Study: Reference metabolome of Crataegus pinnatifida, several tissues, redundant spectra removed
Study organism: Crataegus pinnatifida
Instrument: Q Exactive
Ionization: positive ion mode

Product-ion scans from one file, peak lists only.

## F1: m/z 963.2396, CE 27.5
productMz: [71.0497, 85.0289, 137.0232, 203.0337, 207.0289, 215.0332, 243.0284, 287.0538, 289.0333, 291.0648, 319.0587, 347.0551, 365.0647, 375.0490, 389.0649, 393.0594, 419.0753, 421.0544, 445.0546, 463.0650, 481.0744, 655.1285]
ab: [3, 5, 12, 11, 3, 2, 7, 3, 5, 2, 4, 2, 3, 2, 3, 42, 9, 100, 7, 63, 3, 10]

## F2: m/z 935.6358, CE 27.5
productMz: [479.3121, 480.3184, 520.3397]
ab: [100, 3, 1]

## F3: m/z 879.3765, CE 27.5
productMz: [67.0551, 69.0704, 81.0705, 85.0289, 92.0887, 93.0708, 95.0864, 105.0703, 107.0859, 109.1013, 145.1014, 173.1173, 472.8006, 616.3842, 653.9736, 879.3755]
ab: [1, 1, 1, 1, 1, 1, 1, 1, 1, 1, 1, 1, 1, 1, 1, 100]

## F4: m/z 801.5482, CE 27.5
productMz: [61.0291, 67.0550, 69.0340, 69.0706, 73.0290, 73.8800, 79.0549, 81.0706, 84.0101, 85.0285, 91.0389, 93.0699, 95.0859, 97.0286, 141.0452, 326.1034, 383.3899, 519.2898, 564.2089, 722.8845, 777.8198, 801.5464]
ab: [4, 3, 4, 3, 4, 2, 3, 2, 2, 5, 4, 3, 2, 3, 2, 3, 3, 6, 3, 3, 3, 100]

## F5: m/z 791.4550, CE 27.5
productMz: [61.0292, 67.0553, 69.0343, 69.0705, 73.0291, 79.0548, 81.0703, 85.0291, 89.0600, 91.0547, 92.0879, 92.0929, 93.0702, 95.0859, 97.0286, 109.1010, 147.0446, 214.2155, 295.1510, 513.2281, 519.2896, 791.4527]
ab: [4, 7, 2, 3, 3, 4, 4, 4, 4, 8, 5, 3, 5, 4, 3, 4, 3, 2, 5, 3, 5, 100]

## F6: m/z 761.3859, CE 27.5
productMz: [55.0551, 67.0550, 69.0705, 79.0547, 81.0343, 81.0705, 83.0861, 91.0547, 93.0704, 95.0858, 117.0704, 119.0856, 121.1014, 546.3909, 676.1172, 761.3873]
ab: [2, 7, 3, 4, 3, 3, 3, 2, 6, 2, 2, 2, 2, 2, 2, 100]

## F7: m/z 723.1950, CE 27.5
productMz: [92.0900, 381.0786]
ab: [3, 100]

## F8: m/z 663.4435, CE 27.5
productMz: [57.0705, 79.9672, 81.0705, 87.0444, 181.0972, 327.0770, 389.8849, 663.4438]
ab: [3, 2, 2, 4, 2, 3, 3, 100]

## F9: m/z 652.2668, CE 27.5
productMz: [136.0616, 268.1034]
ab: [100, 18]

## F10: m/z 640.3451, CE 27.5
productMz: [599.3179, 600.3230, 617.3273, 640.3445]
ab: [100, 2, 1, 2]

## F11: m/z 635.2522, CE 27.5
productMz: [203.0527, 329.1201, 330.1207]
ab: [4, 100, 1]

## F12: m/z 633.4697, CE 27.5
productMz: [174.8689, 633.4691]
ab: [1, 100]

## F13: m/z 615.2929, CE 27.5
productMz: [67.0551, 78.1124, 92.0870, 166.8250, 615.2914]
ab: [1, 2, 3, 2, 100]

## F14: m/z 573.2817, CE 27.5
productMz: [92.0866, 187.8931, 221.0525, 573.2816]
ab: [2, 1, 1, 100]

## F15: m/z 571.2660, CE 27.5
productMz: [54.9378, 61.9068, 67.0547, 87.0642, 92.0872, 93.0706, 95.0493, 113.0596, 131.0863, 294.7731, 379.7509, 571.2654]
ab: [1, 1, 1, 1, 1, 1, 1, 1, 1, 1, 1, 100]

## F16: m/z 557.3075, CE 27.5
productMz: [107.0857, 413.2293, 557.3076]
ab: [1, 16, 100]

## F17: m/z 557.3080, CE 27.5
productMz: [413.2289, 557.3073]
ab: [14, 100]

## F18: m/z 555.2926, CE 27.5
productMz: [92.0860, 411.2133, 555.2919]
ab: [1, 7, 100]

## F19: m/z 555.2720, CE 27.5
productMz: [69.0342, 91.0546, 92.0935, 93.0704, 105.0701, 107.0859, 113.0599, 119.0857, 128.8977, 129.1010, 178.9285, 455.8495]
ab: [85, 45, 100, 63, 93, 53, 92, 78, 45, 50, 45, 53]

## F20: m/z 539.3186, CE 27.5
productMz: [539.3182]
ab: [100]

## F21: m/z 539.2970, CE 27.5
productMz: [95.0497, 539.2968]
ab: [1, 100]

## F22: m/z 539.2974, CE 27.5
productMz: [167.0682, 395.2191, 539.2968]
ab: [1, 1, 100]

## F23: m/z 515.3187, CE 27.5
productMz: [119.0860, 515.3181]
ab: [1, 100]

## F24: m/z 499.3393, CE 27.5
productMz: [95.0858, 159.1169, 481.3360, 499.3379]
ab: [1, 1, 1, 100]

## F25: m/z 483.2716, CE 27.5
productMz: [67.0548, 81.0707, 92.0926, 95.0858, 97.0661, 107.8730, 119.0856, 120.9434, 121.1012, 138.9401, 300.2293, 483.2709]
ab: [1, 1, 1, 1, 1, 1, 1, 1, 1, 1, 1, 100]

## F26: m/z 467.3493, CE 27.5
productMz: [57.0706, 89.0606, 92.0871, 93.0705, 95.0862, 105.0699, 109.0359, 109.1019, 109.8853, 127.9369, 133.0865, 277.9286, 330.1191, 467.3500]
ab: [2, 1, 3, 2, 2, 2, 1, 2, 2, 2, 2, 2, 2, 100]

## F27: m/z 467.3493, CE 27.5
productMz: [67.0548, 81.0707, 244.9651, 467.3490]
ab: [2, 2, 2, 100]

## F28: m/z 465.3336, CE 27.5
productMz: [83.1032, 179.1578, 264.8135, 451.9806, 465.3345]
ab: [3, 3, 3, 4, 100]

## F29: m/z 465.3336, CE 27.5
productMz: [69.0705, 88.0857, 92.0938, 95.0854, 107.0859, 289.1711, 303.0493, 465.3339]
ab: [1, 1, 1, 1, 1, 1, 1, 100]

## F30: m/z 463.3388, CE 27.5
productMz: [55.0550, 67.0549, 69.0703, 81.0704, 92.0865, 95.0861, 105.0702, 107.0856, 109.1016, 111.0418, 119.0856, 127.0365, 133.1014, 164.1151, 215.0894, 307.0267, 337.1609, 338.9848, 342.8674, 356.3389, 463.3392]
ab: [3, 2, 2, 4, 3, 4, 2, 3, 2, 4, 2, 4, 2, 2, 2, 2, 2, 2, 2, 2, 100]

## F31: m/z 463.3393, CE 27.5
productMz: [67.0552, 69.0705, 79.0547, 81.0704, 83.0863, 95.0860, 119.0855, 121.1012, 122.1044, 133.1015, 134.1771, 210.1948, 415.2318, 463.3391]
ab: [2, 2, 2, 2, 3, 4, 2, 2, 2, 2, 2, 2, 2, 100]

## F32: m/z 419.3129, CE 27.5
productMz: [81.0704, 83.0860, 85.0653, 91.0548, 92.0926, 95.0857, 105.0701, 109.0651, 119.0859, 145.1005, 283.9939, 387.2574, 419.3127]
ab: [2, 1, 1, 1, 2, 1, 2, 1, 1, 1, 1, 1, 100]

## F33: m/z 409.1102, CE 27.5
productMz: [58.6585, 103.5982, 143.7967, 217.2307, 409.1096]
ab: [1, 1, 2, 2, 100]

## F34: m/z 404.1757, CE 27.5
productMz: [62.0607, 110.0605]
ab: [100, 2]

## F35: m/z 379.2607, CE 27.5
productMz: [81.0704, 121.1020, 149.0238, 379.2606]
ab: [9, 9, 28, 100]

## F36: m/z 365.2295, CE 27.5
productMz: [56.9655, 67.0549, 81.0702, 91.0546, 95.0856, 98.9755, 107.0857, 109.1008, 131.0856, 284.0877, 365.2296]
ab: [2, 6, 4, 2, 2, 2, 2, 2, 2, 2, 100]

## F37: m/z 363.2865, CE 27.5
productMz: [83.1191, 92.0856, 102.0984, 363.2860]
ab: [1, 1, 1, 100]

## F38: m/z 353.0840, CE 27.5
productMz: [92.0870, 204.7861, 258.2428, 321.1805, 353.0840]
ab: [4, 2, 2, 2, 100]

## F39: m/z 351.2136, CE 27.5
productMz: [78.1105, 123.1208, 175.9589, 351.2134]
ab: [1, 1, 1, 100]

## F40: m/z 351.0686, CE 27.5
productMz: [50.1159, 73.3139, 86.6267, 87.8215, 104.8269, 151.6975, 196.4892, 198.3786, 351.0683]
ab: [3, 4, 4, 4, 4, 4, 4, 4, 100]

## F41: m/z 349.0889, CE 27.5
productMz: [55.0550, 69.0342, 86.0968, 121.0923, 147.0445, 185.0419, 187.0357, 349.0887]
ab: [1, 1, 1, 1, 1, 1, 1, 100]

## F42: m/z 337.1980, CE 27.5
productMz: [55.0548, 56.9655, 67.0548, 81.0700, 86.1179, 93.0697, 104.0950, 105.0700, 116.9857, 128.8502, 133.1019, 149.0228, 159.1164, 183.1160, 193.0498, 337.1969]
ab: [2, 2, 2, 2, 2, 2, 2, 4, 5, 2, 2, 3, 2, 2, 3, 100]

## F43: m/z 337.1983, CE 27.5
productMz: [55.0548, 56.9654, 67.0549, 69.0705, 71.0057, 76.0342, 81.0703, 93.0699, 97.8531, 98.9754, 116.9855, 133.1009, 142.1379, 144.1824, 314.1630, 337.1971]
ab: [2, 3, 1, 2, 1, 1, 2, 2, 1, 3, 2, 2, 1, 1, 2, 100]

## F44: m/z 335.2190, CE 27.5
productMz: [55.0549, 64.9296, 67.0550, 79.0547, 80.9178, 81.0703, 91.0546, 93.0702, 95.0859, 105.0700, 107.0856, 119.0855, 134.9965, 335.2191]
ab: [2, 1, 2, 3, 2, 4, 3, 3, 4, 4, 3, 3, 2, 100]

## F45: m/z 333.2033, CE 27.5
productMz: [66.3103, 79.8346, 160.2941, 161.7607, 195.0992, 333.2028]
ab: [1, 1, 1, 1, 1, 100]

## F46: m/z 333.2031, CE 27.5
productMz: [55.0549, 56.9655, 67.0553, 69.0705, 78.0652, 81.0702, 92.9790, 105.0700, 116.9855, 149.0602, 242.0740, 249.1811, 255.9528, 277.9829, 300.9012, 304.1133, 314.9458, 333.2024]
ab: [3, 4, 5, 4, 3, 4, 3, 6, 5, 4, 4, 3, 3, 3, 4, 3, 3, 100]

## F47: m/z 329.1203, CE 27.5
productMz: [84.0813, 167.0680, 203.0523, 292.8102, 329.1200]
ab: [1, 1, 5, 1, 100]

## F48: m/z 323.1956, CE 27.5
productMz: [56.1038, 60.4321, 64.3356, 72.1857, 92.0864, 101.0708, 109.5064, 134.7502, 246.6892, 254.3786, 264.6255, 323.1954]
ab: [4, 4, 4, 3, 11, 5, 3, 4, 4, 4, 4, 100]

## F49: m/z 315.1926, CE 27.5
productMz: [92.0866, 108.0431, 228.9351, 315.1924]
ab: [1, 1, 1, 100]

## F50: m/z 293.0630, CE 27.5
productMz: [60.6294, 67.6907, 68.2169, 111.5531, 134.6602, 242.3358, 293.0627]
ab: [2, 2, 2, 2, 2, 3, 100]

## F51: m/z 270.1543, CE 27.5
productMz: [62.0608, 136.0616, 138.0546]
ab: [100, 3, 9]

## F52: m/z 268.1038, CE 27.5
productMz: [136.0617, 268.1032]
ab: [100, 5]

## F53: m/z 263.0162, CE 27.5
productMz: [56.0328, 69.9802, 161.0307, 263.0158]
ab: [9, 10, 11, 100]

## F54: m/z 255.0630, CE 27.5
productMz: [61.9559, 92.0930, 112.8960, 255.0623]
ab: [13, 11, 61, 100]

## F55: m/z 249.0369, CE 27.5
productMz: [55.9121, 70.0468, 207.1041, 242.8304, 249.0365]
ab: [6, 7, 8, 9, 100]

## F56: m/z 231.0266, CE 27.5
productMz: [70.0932, 70.5600, 76.4763, 77.4122, 82.3341, 85.3644, 92.0901, 106.7181, 202.1022]
ab: [44, 37, 44, 43, 43, 43, 100, 44, 53]

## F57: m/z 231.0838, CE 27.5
productMz: [52.9306, 61.0670, 92.0883, 92.0934, 231.0833]
ab: [2, 2, 5, 3, 100]

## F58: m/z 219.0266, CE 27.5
productMz: [51.6088, 76.7062, 87.7237, 97.9496, 219.0267]
ab: [14, 15, 19, 19, 100]

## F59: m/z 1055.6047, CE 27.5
productMz: [113.0599, 539.2968, 540.3002, 580.3244]
ab: [1, 100, 3, 1]

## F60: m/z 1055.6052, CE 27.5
productMz: [113.0598, 539.2969, 540.3004, 580.3221]
ab: [3, 100, 3, 1]

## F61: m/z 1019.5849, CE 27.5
productMz: [521.2864, 522.2874, 562.3143]
ab: [100, 2, 2]
